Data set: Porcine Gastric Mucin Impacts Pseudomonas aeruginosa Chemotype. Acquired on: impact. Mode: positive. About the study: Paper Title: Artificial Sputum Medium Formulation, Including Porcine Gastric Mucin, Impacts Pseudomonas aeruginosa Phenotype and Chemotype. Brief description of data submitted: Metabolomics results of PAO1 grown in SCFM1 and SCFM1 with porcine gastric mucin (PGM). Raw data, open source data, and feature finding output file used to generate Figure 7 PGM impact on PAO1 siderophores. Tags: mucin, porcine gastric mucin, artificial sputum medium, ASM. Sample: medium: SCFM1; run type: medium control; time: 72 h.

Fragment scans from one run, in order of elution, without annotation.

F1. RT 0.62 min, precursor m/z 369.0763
207.0229, 999 / 135.0019, 859 / 210.0766, 223 / 248.0252, 212 / 205.0264, 180 / 177.0336, 148 / 179.0293, 114 / 136.0052, 102
219.0146, 90 / 163.1498, 74 / 151.0047, 70 / 133.0042, 61 / 147.1183, 55 / 173.0140, 54

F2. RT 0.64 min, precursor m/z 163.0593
103.0528, 999 / 120.0804, 559 / 77.0371, 396 / 91.0530, 196 / 118.0673, 76 / 79.0540, 40 / 93.0706, 37 / 128.9878, 30

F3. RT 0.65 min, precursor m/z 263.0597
219.0181, 999 / 173.0108, 859 / 128.9844, 570 / 144.9570, 233 / 100.9663, 215 / 201.0090, 199 / 220.0215, 171 / 185.0403, 156
174.9900, 148 / 237.0272, 124 / 146.0215, 109 / 155.0057, 109 / 191.0221, 77 / 142.0141, 74

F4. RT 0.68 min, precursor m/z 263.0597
219.0166, 999 / 173.0113, 811 / 128.9848, 738 / 185.0394, 220 / 144.9586, 187 / 146.9948, 91 / 201.0099, 90 / 174.9904, 88
237.0252, 87 / 100.9888, 71 / 191.0225, 51 / 220.0172, 48 / 131.0393, 43 / 155.0243, 43

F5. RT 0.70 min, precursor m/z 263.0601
219.0164, 999 / 173.0106, 876 / 128.9859, 751 / 144.9577, 410 / 185.0399, 191 / 191.0217, 158 / 100.9901, 138 / 201.0062, 121
146.0226, 121 / 177.0038, 106 / 237.0258, 88 / 261.1364, 84 / 174.0384, 74 / 119.0155, 72

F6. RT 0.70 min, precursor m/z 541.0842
234.9893, 999 / 188.9839, 395 / 235.9911, 116 / 307.0110, 109 / 233.9819, 105 / 160.9887, 76 / 236.9894, 70 / 232.9948, 48
205.9869, 35 / 186.9885, 30 / 177.9907, 28 / 279.0154, 27 / 238.9843, 25 / 278.0065, 23

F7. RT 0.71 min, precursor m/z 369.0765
135.0021, 999 / 207.0231, 732 / 205.0279, 151 / 210.0784, 105 / 146.0603, 90 / 219.0161, 78 / 136.0057, 70 / 187.0153, 60
179.0284, 59 / 128.9845, 42 / 291.0375, 39 / 249.0300, 38 / 136.9707, 35 / 188.0673, 33

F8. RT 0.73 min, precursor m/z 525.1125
219.0166, 999 / 173.0102, 427 / 291.0392, 392 / 201.0068, 187 / 263.0435, 180 / 273.0260, 139 / 207.0220, 138 / 237.0250, 81
309.0495, 80 / 363.0630, 75 / 264.0478, 74 / 135.0028, 58 / 128.9858, 54 / 225.0267, 37

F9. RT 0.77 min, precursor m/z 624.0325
622.0290, 999 / 540.0048, 105 / 477.9884, 38 / 558.0157, 33 / 393.9703, 30 / 475.9914, 22 / 624.0307, 22

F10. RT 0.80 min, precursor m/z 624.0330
622.0294, 999 / 540.0058, 103 / 477.9890, 48 / 558.0157, 32 / 475.9932, 27 / 393.9683, 22 / 455.9849, 20

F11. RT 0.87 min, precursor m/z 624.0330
622.0290, 999 / 540.0046, 101 / 558.0150, 36 / 477.9866, 34 / 475.9914, 24 / 624.0331, 22

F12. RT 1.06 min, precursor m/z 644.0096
644.0111, 999 / 232.0614, 122 / 588.8053, 81 / 382.3829, 80 / 422.1074, 73 / 522.5269, 69 / 309.9409, 67 / 288.8342, 63
457.7803, 60 / 76.0124, 58 / 352.0216, 58 / 393.1892, 56 / 552.1177, 51

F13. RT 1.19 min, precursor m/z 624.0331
622.0286, 999 / 540.0058, 102 / 477.9889, 46 / 558.0145, 34 / 624.0346, 29 / 475.9936, 28 / 393.9708, 24

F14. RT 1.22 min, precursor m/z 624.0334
622.0288, 999 / 540.0052, 104 / 558.0150, 37 / 477.9862, 34 / 475.9933, 26 / 393.9693, 24

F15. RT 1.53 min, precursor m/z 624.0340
622.0289, 999 / 540.0048, 118 / 477.9890, 46 / 558.0161, 27 / 624.0316, 23 / 475.9929, 21 / 393.9711, 21

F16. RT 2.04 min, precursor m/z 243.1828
102.0900, 999 / 115.9778, 534 / 123.1164, 443 / 84.9585, 133 / 142.9995, 119 / 97.9911, 107 / 131.9748, 107 / 143.9973, 101
128.0212, 88 / 161.0164, 71 / 181.0833, 65 / 128.9862, 62 / 69.9576, 61 / 129.9174, 60

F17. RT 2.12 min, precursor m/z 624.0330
622.0287, 999 / 540.0060, 100 / 477.9866, 44 / 558.0149, 28

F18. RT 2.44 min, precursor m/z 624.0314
622.0289, 999 / 540.0057, 106 / 477.9893, 42 / 393.9698, 29 / 558.0185, 26 / 624.0308, 21

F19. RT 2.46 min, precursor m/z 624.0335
622.0285, 999 / 540.0062, 108 / 477.9894, 35 / 558.0154, 34 / 393.9691, 26 / 624.0319, 25 / 475.9927, 23 / 455.9854, 22
415.9713, 20

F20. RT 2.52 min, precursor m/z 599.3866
599.3892, 999 / 216.1226, 943 / 298.2015, 440 / 184.1684, 363 / 567.3680, 357 / 499.2987, 177 / 123.1156, 164 / 285.1783, 150
385.2682, 127 / 460.2658, 114 / 485.2910, 109 / 302.1989, 108 / 319.1907, 103 / 166.1545, 97

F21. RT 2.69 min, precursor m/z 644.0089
644.0062, 999 / 473.1233, 116 / 461.2524, 108 / 507.0374, 95 / 319.9840, 90 / 132.0631, 88 / 231.0945, 85 / 338.1466, 77
582.1130, 77 / 394.1978, 75 / 408.7859, 75 / 311.1611, 73 / 455.0727, 72 / 375.6800, 70

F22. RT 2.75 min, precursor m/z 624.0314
622.0293, 999 / 540.0057, 123 / 477.9886, 49 / 558.0157, 38 / 393.9701, 26 / 475.9944, 25 / 455.9868, 21

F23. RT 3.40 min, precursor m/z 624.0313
622.0286, 999 / 540.0046, 109 / 477.9886, 48 / 558.0172, 27 / 475.9941, 24 / 624.0305, 24 / 455.9848, 23 / 393.9684, 22
415.9734, 21

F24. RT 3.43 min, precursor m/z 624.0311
622.0283, 999 / 540.0057, 106 / 558.0159, 44 / 477.9870, 43 / 624.0305, 24 / 393.9713, 22

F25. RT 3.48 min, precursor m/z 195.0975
169.0728, 999 / 135.0427, 323 / 120.0796, 314 / 97.9515, 270 / 150.0841, 251 / 158.0022, 232 / 134.9406, 227 / 151.9837, 217
139.0735, 212 / 109.9586, 193 / 74.9317, 183

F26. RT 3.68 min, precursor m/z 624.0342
622.0291, 999 / 540.0048, 120 / 477.9893, 38 / 558.0169, 32 / 624.0334, 32 / 455.9866, 28 / 393.9699, 24 / 475.9931, 24
413.9748, 21

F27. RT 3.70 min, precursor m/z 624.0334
622.0286, 999 / 540.0049, 114 / 477.9878, 44 / 558.0153, 34 / 624.0317, 26 / 475.9946, 24 / 393.9688, 21

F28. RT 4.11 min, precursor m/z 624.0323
622.0288, 999 / 540.0049, 104 / 477.9892, 38 / 393.9698, 31 / 558.0163, 28 / 624.0353, 26 / 475.9940, 25 / 413.9763, 20

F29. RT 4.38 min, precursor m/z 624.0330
622.0289, 999 / 540.0055, 117 / 477.9875, 40 / 558.0168, 29 / 393.9713, 26 / 624.0349, 26 / 475.9937, 22

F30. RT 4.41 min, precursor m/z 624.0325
622.0290, 999 / 540.0056, 104 / 558.0156, 41 / 477.9897, 37 / 475.9926, 22 / 393.9698, 22 / 455.9880, 21 / 624.0300, 20

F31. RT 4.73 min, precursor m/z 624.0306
622.0295, 999 / 540.0060, 121 / 477.9883, 39 / 393.9713, 30 / 558.0177, 30 / 475.9921, 26 / 624.0310, 24 / 413.9777, 21

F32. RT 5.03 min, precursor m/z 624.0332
622.0283, 999 / 540.0045, 114 / 558.0145, 44 / 477.9887, 35 / 475.9925, 28 / 624.0310, 27 / 455.9879, 22

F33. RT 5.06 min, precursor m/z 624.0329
622.0291, 999 / 540.0045, 107 / 477.9883, 46 / 558.0154, 37 / 624.0316, 30 / 455.9867, 28 / 393.9692, 28

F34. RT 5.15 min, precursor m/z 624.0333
622.0287, 999 / 540.0059, 110 / 558.0151, 37 / 477.9894, 36 / 393.9680, 25 / 624.0328, 22

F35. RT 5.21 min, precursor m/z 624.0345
622.0289, 999 / 540.0049, 110 / 477.9911, 42 / 558.0162, 33 / 475.9903, 30 / 393.9704, 23 / 624.0341, 22

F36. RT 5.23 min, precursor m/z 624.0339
622.0291, 999 / 540.0053, 106 / 558.0160, 33 / 477.9873, 32 / 393.9688, 26 / 455.9851, 20

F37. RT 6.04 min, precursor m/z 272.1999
272.2001, 999 / 159.0676, 586 / 172.0750, 250 / 184.0731, 185 / 200.1060, 59 / 145.0501, 57 / 270.1851, 57 / 92.0466, 37
133.0329, 33 / 239.0424, 33 / 95.0828, 32 / 124.0744, 31 / 151.9861, 31

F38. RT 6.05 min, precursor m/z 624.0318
622.0289, 999 / 540.0049, 108 / 477.9894, 42 / 558.0162, 30 / 475.9925, 26 / 624.0314, 24

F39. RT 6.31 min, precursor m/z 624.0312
622.0287, 999 / 540.0049, 102 / 558.0143, 31 / 393.9693, 27 / 475.9926, 27 / 477.9892, 25 / 413.9767, 22 / 455.9852, 21
624.0316, 20

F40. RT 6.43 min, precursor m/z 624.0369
622.0292, 999 / 540.0054, 104 / 477.9882, 33 / 558.0146, 27 / 393.9687, 21

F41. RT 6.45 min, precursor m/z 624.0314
622.0290, 999 / 540.0042, 102 / 477.9889, 48 / 558.0151, 35 / 475.9930, 26 / 624.0325, 25 / 455.9855, 23 / 393.9686, 21

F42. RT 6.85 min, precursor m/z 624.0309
622.0291, 999 / 540.0036, 112 / 558.0172, 42 / 477.9888, 40 / 475.9933, 30 / 393.9687, 25 / 455.9877, 22 / 624.0330, 21

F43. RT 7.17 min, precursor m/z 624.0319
622.0286, 999 / 540.0056, 100 / 558.0161, 37 / 477.9878, 36 / 475.9932, 27 / 624.0314, 25 / 393.9713, 22

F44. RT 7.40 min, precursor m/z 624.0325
622.0290, 999 / 540.0063, 110 / 477.9890, 41 / 558.0131, 29 / 624.0334, 26 / 475.9948, 23 / 455.9879, 22 / 393.9695, 20

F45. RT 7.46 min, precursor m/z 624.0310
622.0289, 999 / 540.0055, 114 / 477.9896, 49 / 558.0164, 34 / 455.9856, 32 / 624.0326, 30 / 393.9710, 24 / 475.9928, 22

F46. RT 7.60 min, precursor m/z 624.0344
622.0284, 999 / 540.0043, 110 / 477.9879, 43 / 558.0142, 32 / 475.9916, 23 / 393.9701, 23 / 455.9856, 20

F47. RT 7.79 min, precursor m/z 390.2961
390.2962, 999 / 149.0196, 112 / 218.1348, 48 / 135.9687, 47 / 154.0424, 46 / 181.0816, 45 / 113.9746, 41 / 158.9916, 40
333.1806, 39 / 333.2931, 39 / 251.1324, 38 / 270.0745, 37 / 212.9233, 35

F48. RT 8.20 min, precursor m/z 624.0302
622.0291, 999 / 540.0047, 114 / 477.9901, 45 / 558.0145, 39 / 475.9928, 30 / 624.0355, 21 / 455.9848, 21

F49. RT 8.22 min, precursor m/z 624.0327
622.0288, 999 / 540.0049, 105 / 477.9901, 38 / 558.0150, 24 / 393.9714, 23

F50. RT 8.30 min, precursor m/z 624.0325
622.0285, 999 / 540.0032, 103 / 558.0157, 42 / 477.9886, 40 / 393.9689, 21 / 624.0326, 20 / 455.9850, 20

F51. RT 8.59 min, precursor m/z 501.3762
501.3734, 999 / 499.3856, 79 / 159.1203, 74 / 69.0691, 67 / 236.0875, 64 / 123.0805, 56 / 345.1591, 56 / 437.3008, 56
142.9451, 55 / 390.2205, 54 / 365.1349, 53 / 165.0890, 49 / 285.1331, 49 / 383.1821, 49

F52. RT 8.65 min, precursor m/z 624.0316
622.0296, 999 / 540.0043, 114 / 477.9911, 36 / 558.0168, 35 / 455.9854, 25 / 624.0331, 25 / 393.9707, 21 / 475.9948, 21

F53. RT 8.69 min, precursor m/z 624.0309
622.0292, 999 / 540.0062, 129 / 477.9883, 55 / 558.0153, 51 / 475.9930, 28 / 393.9713, 22 / 624.0280, 20

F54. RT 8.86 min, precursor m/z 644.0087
121.0123, 999 / 373.2906, 332 / 644.0109, 310 / 283.2590, 279 / 255.2316, 192 / 137.0070, 155 / 95.0843, 119 / 391.2966, 104
625.5834, 103 / 641.4886, 99 / 67.0548, 96 / 311.2476, 90 / 166.0775, 83 / 203.0885, 77

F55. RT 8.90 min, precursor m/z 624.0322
622.0292, 999 / 540.0062, 110 / 558.0168, 40 / 477.9883, 34 / 475.9934, 28 / 455.9863, 27 / 624.0308, 25 / 393.9686, 22
331.9537, 21

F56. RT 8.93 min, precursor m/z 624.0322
622.0294, 999 / 540.0036, 114 / 477.9890, 49 / 475.9928, 32 / 558.0146, 32 / 624.0309, 27 / 455.9874, 26

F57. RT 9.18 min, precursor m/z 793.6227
250.1772, 999 / 221.1745, 907 / 266.1726, 303 / 222.1784, 171 / 178.1194, 148 / 220.1663, 117 / 206.1507, 114 / 251.1815, 106
81.0171, 104 / 362.3022, 102 / 150.0894, 89 / 408.3057, 87 / 248.1598, 73 / 192.1339, 73

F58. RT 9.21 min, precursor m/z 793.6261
250.1766, 999 / 221.1737, 993 / 266.1711, 285 / 251.1797, 217 / 362.2995, 164 / 94.0251, 127 / 206.1493, 121 / 150.0872, 91
178.1201, 88 / 164.1024, 88 / 192.1366, 66 / 123.0654, 60 / 249.1684, 52 / 136.0708, 45

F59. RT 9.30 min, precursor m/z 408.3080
328.0125, 999 / 405.0525, 837 / 330.0078, 348 / 185.0414, 317 / 184.0338, 289 / 218.9987, 130 / 355.2246, 122 / 210.1861, 91
164.1032, 87 / 261.0714, 85 / 320.2555, 85 / 81.0179, 73 / 220.9955, 73 / 116.0665, 71

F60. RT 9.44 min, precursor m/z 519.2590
519.2603, 999 / 363.1688, 126 / 251.0449, 71 / 307.1102, 67 / 419.2316, 46 / 517.3707, 25 / 515.3927, 24 / 463.2911, 22
293.1328, 21 / 270.3152, 20 / 381.2995, 16 / 145.0909, 15 / 177.0851, 14 / 159.0628, 14
